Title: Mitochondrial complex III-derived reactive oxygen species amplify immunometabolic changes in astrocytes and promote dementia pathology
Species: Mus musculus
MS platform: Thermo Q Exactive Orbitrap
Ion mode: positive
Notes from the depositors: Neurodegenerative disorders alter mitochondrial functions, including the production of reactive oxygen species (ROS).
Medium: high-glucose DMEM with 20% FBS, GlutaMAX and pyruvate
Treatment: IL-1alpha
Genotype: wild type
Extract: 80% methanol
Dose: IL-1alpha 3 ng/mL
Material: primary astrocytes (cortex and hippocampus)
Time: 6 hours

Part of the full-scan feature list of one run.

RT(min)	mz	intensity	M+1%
3.32	101.003	4.0e4	-
3.32	79.041	3.8e4	-
3.32	79.037	3.6e4	-
3.32	204.123	3.6e4	-
3.32	209.018	3.3e4	-
3.34	124.052	1.3e5	-
3.34	79.040	6.3e4	-
3.34	123.061	5.3e4	-
3.34	373.321	3.6e4	-
3.34	120.052	3.5e4	-
3.36	79.025	7.3e4	-
3.36	118.090	6.2e4	-
3.39	79.028	2.1e5	-
3.39	79.013	5.9e4	-
3.39	96.064	3.9e4	-
3.39	96.922	3.1e4	-
3.39	120.043	3.0e4	-
3.41	230.247	7.1e4	-
3.41	119.060	4.9e4	-
3.41	79.032	3.1e4	-
3.43	123.050	1.1e5	-
3.43	203.183	4.8e4	-
3.45	161.092	3.9e4	-
3.45	124.063	3.6e4	-
3.47	79.023	3.8e5	-
3.47	81.025	1.2e5	-
3.47	164.082	8.5e4	-
3.47	123.051	8.0e4	-
3.47	167.081	3.1e4	-
3.54	79.024	2.7e5	-
3.54	336.289	4.9e4	-
3.54	118.090	3.1e4	-
3.60	79.029	2.0e5	-
3.60	150.058	4.1e4	-
3.60	84.057	3.4e4	-
3.63	261.188	5.0e4	-
3.67	79.024	1.5e5	-
3.67	79.019	1.2e5	-
3.69	167.092	3.0e5	-
3.69	144.927	9.3e4	-
